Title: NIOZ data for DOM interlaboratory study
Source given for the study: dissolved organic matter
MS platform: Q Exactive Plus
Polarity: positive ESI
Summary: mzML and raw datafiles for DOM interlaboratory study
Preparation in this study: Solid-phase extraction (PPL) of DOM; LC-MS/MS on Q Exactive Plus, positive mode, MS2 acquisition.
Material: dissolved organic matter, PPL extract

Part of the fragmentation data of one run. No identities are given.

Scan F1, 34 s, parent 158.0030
Peak: 78.9976 / 113
Peak: 97.0080 / 248
Peak: 106.9923 / 425
Peak: 125.0027 / 999
Peak: 158.0029 / 15

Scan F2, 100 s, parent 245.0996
Peak: 72.0814 / 71
Peak: 83.0496 / 32
Peak: 84.0812 / 50
Peak: 86.0968 / 51
Peak: 95.0498 / 38
Peak: 111.0444 / 42
Peak: 144.0656 / 31
Peak: 146.0815 / 43
Peak: 185.0967 / 32
Peak: 245.0975 / 999

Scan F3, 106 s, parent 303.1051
Peak: 70.0658 / 30
Peak: 74.0607 / 16
Peak: 84.0450 / 24
Peak: 86.0969 / 27
Peak: 152.0706 / 21
Peak: 243.1351 / 22
Peak: 271.0768 / 27
Peak: 271.1285 / 18
Peak: 285.1468 / 19
Peak: 303.1042 / 999

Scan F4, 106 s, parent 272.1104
Peak: 70.0658 / 60
Peak: 82.0654 / 36
Peak: 83.0493 / 43
Peak: 84.0810 / 40
Peak: 85.0285 / 43
Peak: 86.0969 / 51
Peak: 135.0435 / 40
Peak: 152.0700 / 41
Peak: 212.0913 / 49
Peak: 272.1090 / 999

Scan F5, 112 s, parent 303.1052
Peak: 70.0657 / 12
Peak: 83.0497 / 12
Peak: 84.0448 / 12
Peak: 111.0444 / 14
Peak: 135.0441 / 13
Peak: 202.1073 / 19
Peak: 203.1107 / 21
Peak: 285.1210 / 12
Peak: 285.1483 / 14
Peak: 303.1047 / 999

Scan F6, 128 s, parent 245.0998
Peak: 72.0815 / 78
Peak: 86.0970 / 84
Peak: 99.0445 / 50
Peak: 110.0605 / 52
Peak: 113.0602 / 51
Peak: 142.0498 / 50
Peak: 171.0797 / 56
Peak: 185.0953 / 58
Peak: 199.0753 / 62
Peak: 245.0987 / 999

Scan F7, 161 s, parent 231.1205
Peak: 56.9656 / 599
Peak: 86.0970 / 999
Peak: 111.0445 / 460
Peak: 131.0856 / 461
Peak: 143.0853 / 503
Peak: 157.1010 / 633
Peak: 171.0793 / 481
Peak: 185.0949 / 884
Peak: 186.0912 / 511
Peak: 188.1065 / 491

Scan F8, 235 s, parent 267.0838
Peak: 59.0499 / 72
Peak: 147.0805 / 74
Peak: 161.0963 / 76
Peak: 207.1136 / 67
Peak: 222.1128 / 91
Peak: 235.0705 / 78
Peak: 235.1071 / 125
Peak: 249.1583 / 100
Peak: 250.1071 / 89
Peak: 267.0829 / 999

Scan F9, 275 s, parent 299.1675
Peak: 81.0705 / 209
Peak: 93.0704 / 174
Peak: 95.0860 / 179
Peak: 107.0859 / 161
Peak: 123.1172 / 136
Peak: 135.0807 / 122
Peak: 143.0162 / 152
Peak: 173.1327 / 185
Peak: 221.0798 / 127
Peak: 299.1674 / 999

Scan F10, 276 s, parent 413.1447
Peak: 70.0658 / 245
Peak: 231.1028 / 226
Peak: 243.1017 / 243
Peak: 271.0969 / 250
Peak: 289.1074 / 281
Peak: 317.1027 / 300
Peak: 335.1150 / 328
Peak: 381.1220 / 351
Peak: 395.1381 / 337
Peak: 413.1409 / 999

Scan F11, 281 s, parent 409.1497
Peak: 243.1000 / 159
Peak: 257.1172 / 178
Peak: 331.1208 / 221
Peak: 349.1341 / 186
Peak: 359.1150 / 202
Peak: 363.1472 / 186
Peak: 373.1286 / 186
Peak: 377.1317 / 284
Peak: 391.1456 / 291
Peak: 409.1514 / 999

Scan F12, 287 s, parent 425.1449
Peak: 255.1021 / 147
Peak: 287.0921 / 155
Peak: 301.1082 / 174
Peak: 329.1026 / 163
Peak: 347.1098 / 220
Peak: 365.1284 / 178
Peak: 379.1409 / 153
Peak: 393.1177 / 229
Peak: 407.1319 / 192
Peak: 425.1392 / 999

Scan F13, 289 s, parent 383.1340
Peak: 217.0860 / 999
Peak: 231.0993 / 589
Peak: 259.0951 / 736
Peak: 277.1083 / 567
Peak: 305.1025 / 671
Peak: 319.1199 / 783
Peak: 323.1169 / 556
Peak: 337.1251 / 574
Peak: 351.1122 / 886
Peak: 365.1253 / 705

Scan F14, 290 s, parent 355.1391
Peak: 175.0757 / 226
Peak: 189.0914 / 269
Peak: 217.0860 / 307
Peak: 231.1015 / 320
Peak: 259.0965 / 322
Peak: 277.1085 / 322
Peak: 305.1044 / 260
Peak: 323.1225 / 409
Peak: 337.1271 / 256
Peak: 355.1371 / 999

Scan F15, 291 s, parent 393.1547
Peak: 227.1069 / 139
Peak: 255.1015 / 159
Peak: 269.1175 / 140
Peak: 287.1294 / 142
Peak: 315.1245 / 162
Peak: 333.1388 / 159
Peak: 347.1513 / 157
Peak: 361.1381 / 247
Peak: 375.1466 / 220
Peak: 393.1588 / 999

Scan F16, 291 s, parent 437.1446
Peak: 241.1227 / 114
Peak: 285.1130 / 114
Peak: 341.1018 / 108
Peak: 359.1126 / 148
Peak: 377.1242 / 108
Peak: 405.1176 / 170
Peak: 405.1644 / 121
Peak: 419.1287 / 209
Peak: 419.1796 / 137
Peak: 437.1433 / 999

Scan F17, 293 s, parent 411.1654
Peak: 245.1180 / 640
Peak: 287.0925 / 596
Peak: 287.1281 / 676
Peak: 315.1244 / 614
Peak: 319.1208 / 622
Peak: 333.1359 / 651
Peak: 361.1304 / 673
Peak: 379.1505 / 826
Peak: 393.1186 / 697
Peak: 393.1634 / 999

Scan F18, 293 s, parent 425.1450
Peak: 241.0864 / 174
Peak: 273.1131 / 214
Peak: 287.0922 / 206
Peak: 301.1076 / 233
Peak: 347.1138 / 326
Peak: 365.1287 / 168
Peak: 379.1393 / 197
Peak: 393.1178 / 252
Peak: 407.1316 / 232
Peak: 425.1391 / 999

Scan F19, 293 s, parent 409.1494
Peak: 285.1127 / 178
Peak: 303.1254 / 154
Peak: 313.1082 / 151
Peak: 331.1204 / 219
Peak: 345.1362 / 167
Peak: 349.1337 / 170
Peak: 363.1468 / 151
Peak: 377.1317 / 268
Peak: 391.1399 / 287
Peak: 409.1496 / 999

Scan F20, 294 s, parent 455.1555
Peak: 175.0755 / 680
Peak: 215.1064 / 657
Peak: 285.1115 / 643
Peak: 299.0909 / 747
Peak: 331.1196 / 757
Peak: 359.1143 / 964
Peak: 377.1224 / 950
Peak: 405.1153 / 912
Peak: 423.1352 / 698
Peak: 437.1467 / 999

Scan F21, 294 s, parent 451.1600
Peak: 327.1233 / 114
Peak: 355.1169 / 104
Peak: 373.1333 / 154
Peak: 387.1491 / 107
Peak: 391.1467 / 116
Peak: 401.1261 / 142
Peak: 415.1372 / 122
Peak: 419.1378 / 249
Peak: 433.1498 / 204
Peak: 451.1594 / 999

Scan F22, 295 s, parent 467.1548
Peak: 283.0964 / 640
Peak: 343.1192 / 601
Peak: 371.1125 / 603
Peak: 389.1209 / 726
Peak: 403.1411 / 532
Peak: 407.1402 / 662
Peak: 417.1133 / 657
Peak: 421.1519 / 613
Peak: 435.1259 / 900
Peak: 449.1431 / 999

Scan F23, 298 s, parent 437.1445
Peak: 243.1017 / 100
Peak: 313.1088 / 114
Peak: 331.1186 / 96
Peak: 359.1124 / 131
Peak: 373.1307 / 119
Peak: 377.1264 / 136
Peak: 405.1150 / 112
Peak: 419.1279 / 127
Peak: 419.1887 / 133
Peak: 437.1432 / 999

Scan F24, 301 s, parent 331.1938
Peak: 81.0704 / 155
Peak: 93.0702 / 107
Peak: 95.0860 / 121
Peak: 107.0858 / 109
Peak: 123.1171 / 106
Peak: 135.0807 / 83
Peak: 173.1325 / 131
Peak: 255.1137 / 80
Peak: 271.1033 / 116
Peak: 331.1951 / 999

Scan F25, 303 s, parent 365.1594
Peak: 227.1068 / 809
Peak: 245.1165 / 726
Peak: 259.0970 / 999
Peak: 273.1129 / 826
Peak: 287.0931 / 765
Peak: 301.1092 / 725
Peak: 319.1555 / 720
Peak: 333.1060 / 826
Peak: 333.1460 / 980
Peak: 347.1510 / 957

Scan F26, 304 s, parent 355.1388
Peak: 173.0961 / 605
Peak: 175.0754 / 688
Peak: 189.0910 / 867
Peak: 203.1063 / 609
Peak: 217.0847 / 857
Peak: 231.1012 / 991
Peak: 259.0965 / 756
Peak: 277.1073 / 999
Peak: 305.1016 / 622
Peak: 323.1194 / 965

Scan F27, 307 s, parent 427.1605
Peak: 271.0968 / 866
Peak: 285.1120 / 761
Peak: 289.1073 / 722
Peak: 303.1242 / 852
Peak: 317.1037 / 688
Peak: 331.1177 / 999
Peak: 349.1297 / 919
Peak: 377.1241 / 817
Peak: 395.1364 / 916
Peak: 409.1565 / 983

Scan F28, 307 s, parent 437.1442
Peak: 313.1073 / 104
Peak: 313.1440 / 85
Peak: 359.1140 / 116
Peak: 377.1224 / 113
Peak: 391.1352 / 108
Peak: 405.1142 / 121
Peak: 405.1717 / 103
Peak: 419.1257 / 133
Peak: 419.1857 / 133
Peak: 437.1427 / 999

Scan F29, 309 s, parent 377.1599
Peak: 257.1175 / 193
Peak: 271.1331 / 204
Peak: 299.1281 / 219
Peak: 317.1084 / 180
Peak: 317.1405 / 186
Peak: 331.1180 / 202
Peak: 331.1560 / 208
Peak: 345.1393 / 196
Peak: 359.1536 / 258
Peak: 377.1639 / 999

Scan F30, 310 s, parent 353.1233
Peak: 201.0912 / 260
Peak: 229.0857 / 264
Peak: 229.1214 / 239
Peak: 247.0954 / 331
Peak: 275.0898 / 264
Peak: 321.1041 / 239
Peak: 321.1398 / 379
Peak: 335.1148 / 239
Peak: 335.1560 / 319
Peak: 353.1214 / 999

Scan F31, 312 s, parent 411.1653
Peak: 213.0912 / 688
Peak: 273.1130 / 928
Peak: 287.1285 / 824
Peak: 301.1084 / 768
Peak: 315.1225 / 999
Peak: 333.1352 / 961
Peak: 361.1313 / 765
Peak: 379.1487 / 837
Peak: 393.1182 / 673
Peak: 393.1643 / 953

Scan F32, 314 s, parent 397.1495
Peak: 231.1012 / 215
Peak: 245.1156 / 203
Peak: 259.0964 / 217
Peak: 273.1123 / 271
Peak: 301.1065 / 257
Peak: 319.1190 / 233
Peak: 347.1132 / 200
Peak: 365.1314 / 299
Peak: 379.1364 / 220
Peak: 397.1476 / 999

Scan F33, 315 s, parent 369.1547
Peak: 189.0911 / 470
Peak: 231.1004 / 519
Peak: 245.1169 / 666
Peak: 273.1128 / 493
Peak: 291.1236 / 535
Peak: 309.0975 / 523
Peak: 337.0949 / 999
Peak: 337.1352 / 535
Peak: 351.1447 / 530
Peak: 369.1532 / 919

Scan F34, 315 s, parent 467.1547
Peak: 255.1021 / 686
Peak: 283.0971 / 599
Peak: 285.1120 / 574
Peak: 311.0917 / 762
Peak: 329.1021 / 587
Peak: 371.1117 / 587
Peak: 389.1192 / 742
Peak: 417.1147 / 718
Peak: 435.1236 / 999
Peak: 449.1439 / 634

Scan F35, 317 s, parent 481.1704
Peak: 109.0653 / 113
Peak: 269.1172 / 114
Peak: 343.1189 / 128
Peak: 385.1267 / 121
Peak: 403.1440 / 147
Peak: 417.1537 / 104
Peak: 431.1356 / 194
Peak: 449.1481 / 186
Peak: 463.1624 / 164
Peak: 481.1711 / 999

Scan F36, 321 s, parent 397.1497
Peak: 215.1067 / 146
Peak: 231.1016 / 150
Peak: 259.0959 / 170
Peak: 287.0907 / 146
Peak: 291.1240 / 165
Peak: 301.1060 / 194
Peak: 319.1169 / 224
Peak: 365.1250 / 165
Peak: 379.1355 / 202
Peak: 397.1457 / 999

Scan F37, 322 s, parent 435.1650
Peak: 297.1124 / 563
Peak: 311.1278 / 528
Peak: 315.1237 / 493
Peak: 329.1383 / 642
Peak: 339.1243 / 473
Peak: 357.1355 / 761
Peak: 371.1519 / 499
Peak: 375.1470 / 597
Peak: 403.1431 / 813
Peak: 417.1585 / 999

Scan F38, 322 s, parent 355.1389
Peak: 189.0914 / 753
Peak: 203.1070 / 680
Peak: 207.1009 / 755
Peak: 217.0860 / 860
Peak: 231.1015 / 999
Peak: 259.0959 / 642
Peak: 277.1079 / 832
Peak: 305.1023 / 702
Peak: 309.1359 / 635
Peak: 337.1284 / 724

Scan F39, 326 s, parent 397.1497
Peak: 231.1009 / 222
Peak: 245.1171 / 188
Peak: 259.0961 / 279
Peak: 273.1123 / 227
Peak: 301.1068 / 227
Peak: 319.1200 / 252
Peak: 337.1304 / 210
Peak: 347.1128 / 250
Peak: 365.1276 / 281
Peak: 397.1461 / 999

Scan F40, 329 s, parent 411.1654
Peak: 201.0908 / 659
Peak: 227.1066 / 815
Peak: 255.1022 / 752
Peak: 287.1278 / 772
Peak: 291.1252 / 728
Peak: 301.1077 / 749
Peak: 315.1231 / 999
Peak: 333.1350 / 922
Peak: 379.1464 / 700
Peak: 393.1602 / 653

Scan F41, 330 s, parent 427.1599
Peak: 70.0659 / 707
Peak: 173.0963 / 700
Peak: 201.0914 / 728
Peak: 243.1008 / 711
Peak: 271.0960 / 824
Peak: 331.1182 / 997
Peak: 335.1154 / 794
Peak: 349.1284 / 999
Peak: 359.1110 / 701
Peak: 377.1234 / 739

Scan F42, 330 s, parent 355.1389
Peak: 173.0958 / 593
Peak: 189.0911 / 835
Peak: 203.1069 / 552
Peak: 217.0858 / 999
Peak: 231.1013 / 868
Peak: 259.0968 / 711
Peak: 263.0924 / 561
Peak: 277.1063 / 915
Peak: 305.1025 / 623
Peak: 323.1169 / 549

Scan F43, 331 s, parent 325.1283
Peak: 159.0807 / 253
Peak: 177.0912 / 255
Peak: 187.0756 / 262
Peak: 191.1068 / 234
Peak: 205.0859 / 333
Peak: 219.1011 / 334
Peak: 247.0958 / 376
Peak: 265.1048 / 279
Peak: 293.1012 / 221
Peak: 325.1253 / 999

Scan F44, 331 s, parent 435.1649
Peak: 269.1172 / 105
Peak: 297.1123 / 101
Peak: 311.1284 / 106
Peak: 315.1246 / 110
Peak: 329.1395 / 118
Peak: 357.1341 / 144
Peak: 389.1647 / 105
Peak: 403.1469 / 133
Peak: 417.1537 / 189
Peak: 435.1710 / 999

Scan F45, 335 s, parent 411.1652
Peak: 227.1074 / 707
Peak: 245.1170 / 621
Peak: 273.1128 / 675
Peak: 287.1285 / 634
Peak: 315.1227 / 999
Peak: 319.1208 / 626
Peak: 333.1340 / 912
Peak: 361.1292 / 700
Peak: 379.1474 / 596
Peak: 393.1583 / 795

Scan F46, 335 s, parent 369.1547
Peak: 151.0757 / 279
Peak: 175.0752 / 314
Peak: 203.1068 / 325
Peak: 231.1009 / 362
Peak: 245.1177 / 355
Peak: 273.1118 / 314
Peak: 277.1075 / 329
Peak: 291.1230 / 454
Peak: 337.1342 / 310
Peak: 369.1596 / 999

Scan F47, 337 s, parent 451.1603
Peak: 285.1126 / 93
Peak: 313.1072 / 107
Peak: 327.1234 / 88
Peak: 355.1177 / 91
Peak: 373.1280 / 107
Peak: 387.1447 / 82
Peak: 419.1292 / 115
Peak: 419.1783 / 84
Peak: 433.1442 / 176
Peak: 451.1579 / 999

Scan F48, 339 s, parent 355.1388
Peak: 173.0963 / 584
Peak: 175.0758 / 633
Peak: 189.0913 / 749
Peak: 203.1066 / 669
Peak: 217.0863 / 999
Peak: 231.1016 / 982
Peak: 245.0807 / 650
Peak: 259.0972 / 620
Peak: 277.1057 / 895
Peak: 323.1127 / 607

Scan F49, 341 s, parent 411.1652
Peak: 213.0925 / 305
Peak: 259.0966 / 335
Peak: 273.1123 / 374
Peak: 287.1276 / 375
Peak: 301.1075 / 310
Peak: 315.1226 / 412
Peak: 333.1335 / 374
Peak: 379.1457 / 315
Peak: 393.1546 / 395
Peak: 411.1709 / 999

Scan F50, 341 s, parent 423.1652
Peak: 257.1168 / 189
Peak: 285.1124 / 213
Peak: 299.1281 / 213
Peak: 303.1230 / 171
Peak: 327.1230 / 194
Peak: 345.1340 / 231
Peak: 363.1448 / 184
Peak: 391.1449 / 228
Peak: 405.1567 / 199
Peak: 423.1712 / 999

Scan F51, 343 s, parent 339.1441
Peak: 173.0963 / 325
Peak: 201.0908 / 354
Peak: 215.1065 / 353
Peak: 219.1006 / 344
Peak: 233.1164 / 400
Peak: 247.0951 / 296
Peak: 261.1114 / 514
Peak: 279.1240 / 336
Peak: 307.1186 / 324
Peak: 339.1427 / 999

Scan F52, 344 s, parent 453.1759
Peak: 109.0650 / 660
Peak: 255.1023 / 733
Peak: 283.1324 / 635
Peak: 315.1227 / 777
Peak: 329.1386 / 655
Peak: 357.1333 / 857
Peak: 361.1299 / 652
Peak: 375.1458 / 999
Peak: 421.1583 / 857
Peak: 435.1680 / 730

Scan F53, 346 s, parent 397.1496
Peak: 217.0867 / 208
Peak: 231.1017 / 253
Peak: 241.0864 / 203
Peak: 259.0953 / 275
Peak: 273.1124 / 274
Peak: 301.1070 / 239
Peak: 319.1179 / 298
Peak: 347.1123 / 228
Peak: 365.1224 / 210
Peak: 397.1461 / 999

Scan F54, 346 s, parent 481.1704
Peak: 109.0652 / 106
Peak: 213.0908 / 91
Peak: 325.1075 / 105
Peak: 357.1339 / 109
Peak: 385.1298 / 117
Peak: 403.1413 / 125
Peak: 421.1538 / 92
Peak: 449.1469 / 197
Peak: 463.1600 / 112
Peak: 481.1689 / 999

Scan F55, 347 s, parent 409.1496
Peak: 243.1010 / 130
Peak: 271.0967 / 152
Peak: 285.1112 / 152
Peak: 303.1219 / 147
Peak: 331.1168 / 207
Peak: 331.1549 / 139
Peak: 349.1263 / 156
Peak: 377.1233 / 183
Peak: 391.1332 / 133
Peak: 409.1468 / 999

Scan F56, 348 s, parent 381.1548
Peak: 215.1069 / 219
Peak: 243.1015 / 289
Peak: 257.1171 / 243
Peak: 275.1283 / 219
Peak: 285.1121 / 207
Peak: 303.1231 / 299
Peak: 331.1180 / 205
Peak: 349.1345 / 216
Peak: 363.1434 / 279
Peak: 381.1530 / 999

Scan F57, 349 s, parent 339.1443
Peak: 173.0962 / 309
Peak: 201.0914 / 400
Peak: 215.1066 / 339
Peak: 219.1010 / 417
Peak: 233.1168 / 343
Peak: 243.1014 / 294
Peak: 247.0960 / 358
Peak: 261.1114 / 442
Peak: 321.1344 / 286
Peak: 339.1427 / 999

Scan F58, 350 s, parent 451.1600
Peak: 281.1164 / 80
Peak: 285.1118 / 93
Peak: 295.0959 / 83
Peak: 313.1064 / 93
Peak: 327.1222 / 88
Peak: 373.1272 / 116
Peak: 401.1190 / 81
Peak: 419.1305 / 120
Peak: 433.1444 / 125
Peak: 451.1573 / 999

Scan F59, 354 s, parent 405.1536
Peak: 269.1171 / 879
Peak: 283.1323 / 884
Peak: 297.1116 / 748
Peak: 301.1433 / 830
Peak: 311.1276 / 768
Peak: 329.1396 / 748
Peak: 347.1501 / 759
Peak: 361.1661 / 744
Peak: 375.1510 / 918
Peak: 389.1649 / 999

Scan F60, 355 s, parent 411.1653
Peak: 227.1068 / 354
Peak: 231.1005 / 298
Peak: 273.1124 / 410
Peak: 287.1280 / 383
Peak: 301.1075 / 317
Peak: 315.1223 / 393
Peak: 333.1339 / 502
Peak: 379.1433 / 295
Peak: 393.1557 / 343
Peak: 411.1713 / 999
